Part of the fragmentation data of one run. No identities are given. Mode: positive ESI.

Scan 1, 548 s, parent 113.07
m/z | rel_int [%]
:-: | :-:
113.0714 | 100
111.0918 | 5

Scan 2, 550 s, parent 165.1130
m/z | rel_int [%]
:-: | :-:
165.1135 | 100
124.0870 | 69
148.0865 | 37
122.0714 | 20
111.0918 | 14
123.0667 | 13
123.0918 | 12
125.0950 | 12
107.0607 | 11
138.1026 | 7

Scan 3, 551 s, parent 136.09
m/z | rel_int [%]
:-: | :-:
136.0867 | 100
109.0763 | 27
119.0603 | 8
121.0642 | 1
107.0605 | 1

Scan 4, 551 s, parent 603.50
m/z | rel_int [%]
:-: | :-:
603.4918 | 100
398.3850 | 20
311.2955 | 17
299.2580 | 7
313.2733 | 5
297.2802 | 5
195.0981 | 5
380.9876 | 4
348.2100 | 4
350.0486 | 4

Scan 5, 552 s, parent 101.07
m/z | rel_int [%]
:-: | :-:
101.0713 | 100
101.0348 | 74
101.1076 | 45
101.0792 | 13

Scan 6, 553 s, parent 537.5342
m/z | rel_int [%]
:-: | :-:
282.2783 | 100
281.2944 | 23
299.3047 | 15

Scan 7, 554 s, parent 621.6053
m/z | rel_int [%]
:-: | :-:
282.2783 | 100
299.3046 | 36
281.2943 | 30
211.0941 | 26

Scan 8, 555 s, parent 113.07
m/z | rel_int [%]
:-: | :-:
113.0711 | 100
111.0918 | 4
106.9134 | 4

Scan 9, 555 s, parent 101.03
m/z | rel_int [%]
:-: | :-:
101.0713 | 100
101.0348 | 80
101.1075 | 29

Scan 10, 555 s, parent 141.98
m/z | rel_int [%]
:-: | :-:
100.0508 | 100
118.9674 | 59
100.0872 | 22
113.9639 | 13
125.1072 | 10
100.9572 | 8
111.0917 | 5
101.0713 | 5

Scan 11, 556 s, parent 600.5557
m/z | rel_int [%]
:-: | :-:
281.2469 | 100
309.2783 | 66
121.1012 | 13
559.5154 | 12
219.2104 | 8
109.1018 | 8
135.1168 | 7
123.1166 | 4

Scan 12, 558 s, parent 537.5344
m/z | rel_int [%]
:-: | :-:
282.2787 | 100
281.2946 | 22
299.3051 | 14

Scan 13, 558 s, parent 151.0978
m/z | rel_int [%]
:-: | :-:
151.0976 | 100
111.0793 | 71
110.0715 | 49
124.0869 | 14
134.0711 | 13
109.0761 | 9
107.0857 | 8
109.0648 | 3
109.1016 | 3
107.0605 | 2

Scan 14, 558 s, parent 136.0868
m/z | rel_int [%]
:-: | :-:
136.0868 | 100
109.0762 | 33
119.0605 | 6
107.0605 | 4
108.0885 | 1
121.0639 | 1

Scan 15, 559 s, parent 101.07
m/z | rel_int [%]
:-: | :-:
101.0713 | 100
101.0349 | 76
101.1077 | 36
101.0791 | 14

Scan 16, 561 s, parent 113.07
m/z | rel_int [%]
:-: | :-:
113.1075 | 100
113.0903 | 84
113.0714 | 59
113.0837 | 16
113.0599 | 15

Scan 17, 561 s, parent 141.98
m/z | rel_int [%]
:-: | :-:
100.0508 | 100
118.9674 | 59
100.0872 | 16
113.9639 | 14
125.1075 | 8
100.9570 | 8
101.0717 | 7

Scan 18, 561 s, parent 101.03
m/z | rel_int [%]
:-: | :-:
101.0713 | 100
101.0349 | 89
101.1076 | 24
101.0793 | 19

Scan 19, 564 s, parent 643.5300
m/z | rel_int [%]
:-: | :-:
643.5239 | 100
339.2893 | 21
361.2708 | 13
410.0136 | 3
236.1112 | 2

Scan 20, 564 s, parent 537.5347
m/z | rel_int [%]
:-: | :-:
282.2786 | 100
281.2946 | 22
299.3050 | 13

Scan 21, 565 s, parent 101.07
m/z | rel_int [%]
:-: | :-:
101.0713 | 100
101.0349 | 69
101.1076 | 34
101.0792 | 16

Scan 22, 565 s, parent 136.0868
m/z | rel_int [%]
:-: | :-:
136.0868 | 100
109.0762 | 28
119.0605 | 7
107.0605 | 2
109.0107 | 2
121.0641 | 2

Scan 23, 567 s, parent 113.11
m/z | rel_int [%]
:-: | :-:
113.1074 | 100
113.0904 | 82
113.0711 | 67
113.0602 | 16
113.0836 | 11

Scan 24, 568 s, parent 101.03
m/z | rel_int [%]
:-: | :-:
101.0713 | 100
101.0349 | 83
101.1076 | 30
100.6356 | 2

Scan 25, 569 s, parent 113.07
m/z | rel_int [%]
:-: | :-:
113.1074 | 100
113.0904 | 83
113.0712 | 67
113.0837 | 14
113.0598 | 10

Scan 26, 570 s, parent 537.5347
m/z | rel_int [%]
:-: | :-:
282.2787 | 100
281.2945 | 22
299.3052 | 13

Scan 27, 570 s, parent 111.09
m/z | rel_int [%]
:-: | :-:
111.0918 | 100
110.0714 | 5
111.0677 | 2
111.0552 | 1

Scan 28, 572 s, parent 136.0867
m/z | rel_int [%]
:-: | :-:
136.0867 | 100
109.0762 | 34
119.0603 | 6
107.0605 | 3
109.0111 | 2

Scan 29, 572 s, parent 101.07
m/z | rel_int [%]
:-: | :-:
101.0713 | 100
101.0349 | 70
101.1076 | 31
101.0792 | 14

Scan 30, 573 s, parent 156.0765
m/z | rel_int [%]
:-: | :-:
110.0715 | 100
139.0738 | 34
114.0663 | 17
156.0785 | 8
139.1230 | 4

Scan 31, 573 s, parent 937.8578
m/z | rel_int [%]
:-: | :-:
229.0011 | 100
214.9853 | 39
213.0058 | 30
247.0114 | 23
232.9960 | 18
197.0114 | 17
937.8582 | 12
198.9904 | 10
229.0230 | 4
230.9811 | 3

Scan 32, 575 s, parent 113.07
m/z | rel_int [%]
:-: | :-:
113.1074 | 100
113.0904 | 87
113.0712 | 61
113.0836 | 16

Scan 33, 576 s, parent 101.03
m/z | rel_int [%]
:-: | :-:
101.0713 | 100
101.0349 | 94
101.1077 | 26
101.0791 | 14

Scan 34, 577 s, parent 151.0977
m/z | rel_int [%]
:-: | :-:
151.0976 | 100
111.0794 | 73
110.0715 | 50
124.0870 | 16
134.0713 | 10
109.0764 | 8
107.0859 | 8
109.0646 | 3
109.1015 | 3

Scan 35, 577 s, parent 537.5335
m/z | rel_int [%]
:-: | :-:
282.2787 | 100
281.2946 | 22
299.3052 | 13

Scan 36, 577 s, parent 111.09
m/z | rel_int [%]
:-: | :-:
111.0919 | 100
110.0714 | 5
111.0677 | 2
111.0565 | 2

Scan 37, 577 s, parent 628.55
m/z | rel_int [%]
:-: | :-:
355.2837 | 100
383.3150 | 70
523.4705 | 53
109.1013 | 35
211.2055 | 24
123.1172 | 17
239.2360 | 15
327.2521 | 12
111.1171 | 11
137.1323 | 9

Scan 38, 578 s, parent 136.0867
m/z | rel_int [%]
:-: | :-:
136.0868 | 100
109.0762 | 27
119.0605 | 7
109.0110 | 2
121.0640 | 1
107.0604 | 1

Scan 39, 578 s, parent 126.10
m/z | rel_int [%]
:-: | :-:
126.1025 | 100
109.0762 | 44
111.0791 | 2

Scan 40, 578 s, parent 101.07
m/z | rel_int [%]
:-: | :-:
101.0713 | 100
101.0349 | 70
101.1077 | 23
101.0791 | 13

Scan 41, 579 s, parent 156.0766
m/z | rel_int [%]
:-: | :-:
110.0715 | 100
139.0739 | 36
114.0661 | 15
156.0791 | 8

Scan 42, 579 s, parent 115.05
m/z | rel_int [%]
:-: | :-:
115.0502 | 100
115.0949 | 74
115.0871 | 32
115.0755 | 29
115.1232 | 24

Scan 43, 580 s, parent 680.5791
m/z | rel_int [%]
:-: | :-:
383.3146 | 100
407.3148 | 63
575.5019 | 42
109.1015 | 36
495.2640 | 28
381.3000 | 24
123.1173 | 24
263.2368 | 20
409.3293 | 19
121.1011 | 19

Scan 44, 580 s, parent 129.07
m/z | rel_int [%]
:-: | :-:
112.0952 | 100
111.0918 | 10
111.0808 | 5
101.0711 | 5

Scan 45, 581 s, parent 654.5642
m/z | rel_int [%]
:-: | :-:
355.2834 | 100
409.3304 | 45
549.4866 | 38
109.1013 | 30
381.2988 | 28
383.3153 | 27
121.1010 | 18
211.2049 | 18
123.1169 | 14
265.2523 | 13

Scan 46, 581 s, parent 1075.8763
m/z | rel_int [%]
:-: | :-:
229.0011 | 100
601.4846 | 51
214.9854 | 38
213.0060 | 37
769.6757 | 29
267.0890 | 23
247.0113 | 22
171.0135 | 22
325.0773 | 20
232.9961 | 19

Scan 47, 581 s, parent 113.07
m/z | rel_int [%]
:-: | :-:
113.0713 | 100
110.9991 | 3

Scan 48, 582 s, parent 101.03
m/z | rel_int [%]
:-: | :-:
101.0713 | 100
101.0349 | 91
101.1077 | 29
101.0793 | 15

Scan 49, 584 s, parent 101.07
m/z | rel_int [%]
:-: | :-:
101.0713 | 100
101.0348 | 62
101.1075 | 29

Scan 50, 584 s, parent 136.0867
m/z | rel_int [%]
:-: | :-:
136.0867 | 100
109.0762 | 31
119.0603 | 9
109.0109 | 2
107.0604 | 1
121.0636 | 1
108.0560 | 1

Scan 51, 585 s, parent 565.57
m/z | rel_int [%]
:-: | :-:
310.3096 | 100
282.2785 | 94
281.2945 | 19
309.3259 | 19
299.3050 | 15
327.3364 | 10

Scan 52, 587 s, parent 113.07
m/z | rel_int [%]
:-: | :-:
113.1073 | 100
113.0903 | 89
113.0713 | 61
113.0836 | 15
113.0600 | 10

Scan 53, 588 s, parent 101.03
m/z | rel_int [%]
:-: | :-:
101.0713 | 100
101.0348 | 84
101.1076 | 22

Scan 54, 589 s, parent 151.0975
m/z | rel_int [%]
:-: | :-:
151.0976 | 100
111.0793 | 68
110.0715 | 49
124.0870 | 13
134.0710 | 10
107.0859 | 8
109.0762 | 8
109.0647 | 3
109.1014 | 2

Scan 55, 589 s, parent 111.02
m/z | rel_int [%]
:-: | :-:
111.0918 | 100
110.0714 | 4
111.0676 | 2
111.0555 | 1
111.0444 | 1

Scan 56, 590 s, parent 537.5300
m/z | rel_int [%]
:-: | :-:
282.2785 | 100
281.2944 | 22
299.3049 | 12

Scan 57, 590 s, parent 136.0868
m/z | rel_int [%]
:-: | :-:
136.0867 | 100
109.0761 | 31
119.0604 | 8
107.0609 | 4
109.8853 | 1
124.1380 | 1

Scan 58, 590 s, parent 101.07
m/z | rel_int [%]
:-: | :-:
101.0712 | 100
101.0348 | 69
101.1077 | 26
101.0791 | 13

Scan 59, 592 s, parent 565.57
m/z | rel_int [%]
:-: | :-:
282.2786 | 100
310.3097 | 93
309.3254 | 22
281.2944 | 20
299.3049 | 14
327.3368 | 9

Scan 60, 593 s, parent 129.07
m/z | rel_int [%]
:-: | :-:
112.0952 | 100
111.0918 | 9
111.0806 | 4

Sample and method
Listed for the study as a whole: Homo sapiens, Felis catus
Mass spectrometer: qExactive
Sample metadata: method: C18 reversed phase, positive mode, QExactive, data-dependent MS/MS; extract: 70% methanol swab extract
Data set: Fermentation Festival Samples GNPS
